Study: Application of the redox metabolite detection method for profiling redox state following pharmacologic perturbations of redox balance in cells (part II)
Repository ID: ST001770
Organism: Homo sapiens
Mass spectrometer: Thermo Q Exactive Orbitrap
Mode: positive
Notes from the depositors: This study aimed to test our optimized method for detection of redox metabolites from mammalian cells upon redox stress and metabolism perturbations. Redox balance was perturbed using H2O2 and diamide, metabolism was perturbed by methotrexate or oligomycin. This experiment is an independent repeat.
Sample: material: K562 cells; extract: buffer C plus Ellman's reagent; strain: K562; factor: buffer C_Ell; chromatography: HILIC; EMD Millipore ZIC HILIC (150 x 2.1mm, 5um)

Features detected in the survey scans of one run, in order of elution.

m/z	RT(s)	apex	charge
156.070	623	8.5e4	-
263.106	623	5.4e4	-
267.107	625	6.2e5	1
235.092	625	3.0e5	-
365.105	625	2.7e5	-
231.026	625	2.6e5	-
349.054	625	2.4e5	-
255.008	625	1.9e5	-
158.165	625	1.6e5	-
450.018	625	1.3e5	-
347.167	625	1.2e5	-
730.237	625	1.2e5	-
284.995	625	1.2e5	-
452.067	625	1.1e5	-
431.384	625	1.0e5	-
175.119	625	9.4e4	-
297.084	625	9.1e4	-
204.134	625	9.0e4	-
436.074	625	9.0e4	-
233.042	625	8.9e4	-
137.046	625	8.9e4	-
156.987	625	8.9e4	-
277.046	625	8.7e4	-
248.052	625	8.6e4	-
249.045	625	8.3e4	-
236.998	625	7.9e4	-
355.068	625	6.7e4	-
409.183	625	6.7e4	-
464.044	625	6.6e4	-
228.037	625	5.7e4	-
144.048	627	9.2e5	-
165.088	627	4.8e5	-
232.140	627	3.8e5	-
234.077	627	3.0e5	-
278.987	627	2.4e5	-
187.071	627	1.3e5	-
293.084	627	1.2e5	-
157.074	627	1.2e5	-
244.190	627	1.1e5	-
245.038	627	1.1e5	-
353.061	627	8.4e4	-
139.098	627	8.3e4	-
174.998	627	8.1e4	-
367.164	627	7.9e4	-
118.079	627	7.5e4	-
250.188	627	6.4e4	-
112.087	627	4.7e4	-
241.048	629	1.7e5	-
123.075	629	1.6e5	-
268.103	629	1.6e5	-
318.202	629	1.1e5	-
261.120	629	8.7e4	-
148.080	629	7.7e4	-
72.081	629	7.2e4	-
190.107	631	4.1e5	-
142.026	631	3.5e5	-
383.399	631	2.3e5	-
276.155	631	1.8e5	-
233.026	631	1.5e5	-
164.008	631	1.2e5	-
237.108	631	1.1e5	-
285.200	631	9.9e4	-
237.196	631	9.6e4	-
212.106	631	7.2e4	-
115.123	631	4.6e4	-
262.103	634	3.8e5	-
253.008	634	3.8e5	-
184.082	634	3.0e5	-
287.052	634	1.3e5	-
253.102	634	1.1e5	-
274.990	634	8.0e4	-
310.113	634	7.1e4	-
150.112	634	6.1e4	-
448.113	634	5.1e4	-
111.055	634	4.6e4	-
338.076	636	4.6e5	-
221.077	636	4.3e5	-
261.108	636	2.5e5	-
192.050	636	2.3e5	-
276.084	636	2.3e5	-
262.906	636	2.1e5	-
452.843	636	1.8e5	-
97.028	636	1.5e5	-
314.074	636	1.3e5	-
213.015	636	1.2e5	-
332.884	636	1.2e5	-
358.876	636	1.1e5	-
254.087	636	9.7e4	-
204.050	636	9.3e4	-
275.934	636	7.2e4	-
282.221	636	6.5e4	-
278.202	636	6.3e4	-
208.045	636	6.1e4	-
220.133	636	5.9e4	-
382.865	636	5.3e4	-
155.107	636	5.2e4	-
447.346	636	4.7e4	-
100.039	636	4.4e4	-
142.948	638	5.5e5	-
138.055	638	5.5e5	-
430.861	638	5.1e5	-
414.884	638	4.1e5	1
209.059	638	4.0e5	-
482.996	638	3.5e5	-
500.023	638	3.2e5	1
176.961	638	2.9e5	-
336.894	638	2.9e5	-
436.866	638	2.2e5	-
145.049	638	2.1e5	-
243.097	638	2.0e5	-
174.040	638	1.8e5	-
433.886	638	1.7e5	-
256.927	638	1.6e5	-
168.065	638	1.4e5	-
203.006	638	1.3e5	-
504.963	638	1.3e5	-
528.838	638	1.2e5	-
700.918	638	1.1e5	-
602.942	638	1.1e5	-
120.966	638	1.1e5	-
658.740	638	1.0e5	-
550.821	638	8.8e4	-
373.911	638	8.8e4	-
402.977	638	8.1e4	-
278.063	638	8.0e4	-
357.933	638	7.5e4	-
416.860	640	1.0e6	-
438.842	640	1.0e6	-
460.824	640	3.2e5	-
288.084	640	2.9e5	-
218.124	640	2.5e5	-
475.095	640	2.4e5	1
240.925	640	1.8e5	-
212.032	640	1.7e5	-
260.052	640	1.3e5	-
305.000	640	1.0e5	-
230.042	640	9.1e4	-
660.908	640	8.9e4	-
338.901	640	8.6e4	-
382.959	640	8.5e4	-
293.097	640	7.6e4	-
482.806	640	7.3e4	-
404.941	640	6.9e4	-
194.066	640	5.3e4	-
245.056	642	9.5e5	-
306.094	642	5.1e5	-
357.055	642	2.8e5	-
196.961	642	1.7e5	-
194.117	642	1.6e5	-
278.994	642	1.3e5	-
339.344	642	1.3e5	-
207.005	642	1.3e5	-
160.043	642	7.4e4	-
223.065	642	6.7e4	-
193.133	642	5.9e4	-
576.410	642	5.3e4	-
98.984	644	8.0e5	-
248.087	644	6.4e5	1
184.081	644	4.3e5	-
109.028	644	3.6e5	-
271.041	644	1.9e5	-
134.027	644	1.9e5	-
240.026	644	1.8e5	-
192.987	644	1.4e5	-
416.872	644	1.3e5	-
184.140	644	9.1e4	-
290.145	644	8.6e4	-
260.196	644	8.5e4	-
120.056	644	8.5e4	-
174.992	644	8.4e4	-
298.992	644	7.3e4	-
149.064	644	6.8e4	-
227.175	644	6.1e4	-
225.196	644	4.9e4	-
529.986	647	1.1e6	-
184.049	647	4.8e5	-
171.005	647	3.5e5	-
389.131	647	3.2e5	-
730.070	647	2.6e5	-
132.065	647	2.6e5	-
170.058	647	2.5e5	-
226.128	647	2.4e5	-
414.006	647	2.1e5	-
747.907	647	1.8e5	-
210.061	647	1.8e5	-
233.113	647	1.6e5	-
127.039	647	1.4e5	-
839.878	647	1.3e5	-
86.060	647	1.1e5	-
190.034	647	1.0e5	-
667.121	647	9.7e4	-
86.096	647	8.3e4	-
295.149	647	8.3e4	-
367.005	647	8.0e4	-
125.071	647	7.2e4	-
156.042	647	6.8e4	-
233.026	647	6.8e4	-
261.242	647	6.4e4	-
334.089	647	6.2e4	-
250.188	647	5.6e4	-
150.027	647	5.5e4	-
193.143	647	5.4e4	-
166.086	647	5.3e4	-
383.115	649	9.7e5	-
244.079	649	7.9e5	-
261.037	649	5.9e5	-
184.066	649	4.8e5	-
184.065	649	4.5e5	-
120.065	649	4.2e5	-
181.071	649	4.1e5	-
741.903	649	3.8e5	-
368.063	649	2.8e5	-
313.029	649	2.2e5	-
172.116	649	2.0e5	-
225.016	649	1.8e5	-
214.099	649	1.7e5	-
772.485	649	1.6e5	2
240.142	649	1.5e5	-
184.007	649	1.1e5	-
274.040	649	1.1e5	-
854.119	649	9.8e4	-
131.162	649	6.7e4	-
308.090	649	6.3e4	-
324.058	651	9.1e5	1
338.341	651	4.6e5	-
137.065	651	3.3e5	-
360.140	651	2.9e5	-
396.091	651	2.5e5	-
247.047	651	2.4e5	-
244.066	651	1.8e5	-
768.031	651	1.8e5	-
112.050	651	1.7e5	-
954.061	651	1.5e5	-
823.987	651	1.3e5	-
322.113	651	1.2e5	-
137.059	651	1.1e5	-
277.055	651	1.0e5	-
74.060	651	8.3e4	-
316.994	651	6.9e4	-
399.346	651	5.2e4	-
357.283	651	4.4e4	-
397.165	653	9.8e5	1
545.949	653	4.5e5	-
546.999	653	3.6e5	-
184.082	653	3.0e5	-
260.044	653	2.8e5	-
553.061	653	2.4e5	-
726.011	653	1.8e5	-
219.005	653	1.6e5	-
213.094	653	1.4e5	-
177.958	653	1.3e5	-
218.984	653	1.2e5	-
237.016	653	1.1e5	-
325.143	653	1.1e5	-
119.035	653	1.0e5	-
150.055	653	9.9e4	-
808.011	653	9.6e4	-
935.031	653	9.4e4	-
426.101	653	9.2e4	-
291.047	653	8.8e4	-
525.030	653	8.7e4	-
100.076	653	7.7e4	-
126.999	653	7.2e4	-
559.157	653	5.0e4	-
560.925	655	2.2e5	-
643.926	655	2.1e5	-
97.991	655	2.1e5	-
586.976	655	2.0e5	-
212.105	655	1.5e5	-
567.969	655	9.9e4	-
250.093	655	7.9e4	-
136.931	655	7.5e4	-
139.018	655	6.5e4	-
658.901	655	5.9e4	-
336.105	657	2.6e5	-
532.973	657	9.8e4	-
548.000	657	7.8e4	-
463.097	657	7.2e4	-
400.243	657	7.2e4	-
265.179	657	7.1e4	-
649.932	657	5.8e4	-
347.149	657	4.3e4	-
529.988	660	4.2e5	-
205.082	660	3.4e5	-
226.180	660	1.9e5	-
266.088	660	1.2e5	-
391.284	660	1.1e5	-
537.166	660	9.3e4	-
346.125	660	7.3e4	-
684.200	660	6.3e4	-
90.091	660	5.9e4	-
347.167	660	4.6e4	-
124.087	662	1.0e6	-
284.196	662	6.9e5	1
262.050	662	1.9e5	-
228.195	662	1.6e5	-
208.169	662	1.4e5	-
464.373	662	8.9e4	-
169.133	662	8.4e4	-
129.066	662	5.4e4	-
186.016	662	5.2e4	-
300.201	662	5.1e4	-
158.165	662	4.8e4	-
280.104	662	4.4e4	-
912.004	664	3.2e5	1
298.114	664	1.9e5	-
119.085	664	1.4e5	-
241.154	664	1.2e5	-
358.233	664	1.0e5	-
502.986	664	9.9e4	-
158.027	664	9.6e4	-
551.967	664	9.2e4	-
292.982	664	8.8e4	-
281.099	664	8.3e4	-
737.993	664	7.1e4	-
154.086	664	6.6e4	-
307.032	664	6.4e4	-
237.107	664	5.5e4	-
172.133	664	5.4e4	-
167.106	664	4.4e4	-
589.044	666	1.1e6	1
176.037	666	8.2e5	-
567.061	666	3.9e5	1
274.014	666	3.1e5	-
809.010	666	2.9e5	-
426.991	666	2.5e5	-
97.029	666	1.7e5	-
319.113	666	1.2e5	-
290.123	666	9.8e4	-
125.090	666	7.4e4	-
178.950	666	6.5e4	-
384.402	666	6.1e4	-
149.060	666	5.1e4	-
434.334	666	4.7e4	-
155.118	666	4.6e4	-
226.055	668	2.5e5	-
611.025	668	2.4e5	-
366.096	668	2.3e5	-
254.087	668	2.0e5	-
184.066	668	1.6e5	-
612.119	668	1.2e5	-
313.111	668	1.1e5	-
364.171	668	8.5e4	-
309.165	668	6.5e4	-
303.047	670	8.9e5	1
300.107	670	7.0e5	1
191.066	670	4.3e5	-
231.011	670	2.1e5	-
282.097	670	1.6e5	-
212.085	670	1.1e5	-
758.220	670	5.0e4	-
143.107	670	4.5e4	-
538.083	673	2.5e5	-
372.544	673	2.0e5	-
366.115	673	9.7e4	-
450.018	673	7.1e4	-
308.090	674	6.6e4	-
188.176	675	5.2e5	-
744.082	675	4.3e5	1
343.039	675	2.7e5	-
364.065	675	2.1e5	-
665.038	675	1.2e5	-
321.057	675	1.0e5	-
172.060	675	8.3e4	-
849.073	675	7.4e4	-
332.005	675	6.4e4	-
123.117	675	5.4e4	-
141.091	675	4.8e4	-
364.100	675	4.7e4	-
463.146	675	4.4e4	-
123.055	677	5.0e5	-
306.094	677	3.7e5	-
333.057	677	2.5e5	-
233.124	677	1.7e5	-
790.010	677	1.2e5	-
134.045	677	8.3e4	-
334.124	677	6.3e4	-
934.089	677	6.2e4	-
383.217	677	6.2e4	-
278.202	677	5.6e4	-
145.049	677	5.1e4	-
416.872	677	4.7e4	-
243.026	679	1.0e6	1
261.036	679	9.6e5	-
207.005	679	6.4e5	-
631.170	679	5.7e5	1
278.063	679	5.3e5	-
408.161	679	4.0e5	1
287.087	679	3.7e5	-
521.066	679	3.2e5	-
343.053	679	2.9e5	-
543.048	679	2.7e5	-
587.109	679	2.2e5	-
298.052	679	2.0e5	-
378.187	679	1.9e5	-
431.102	679	1.7e5	-
768.031	679	1.7e5	-
402.977	679	1.5e5	-
158.045	679	1.4e5	-
471.059	679	1.2e5	-
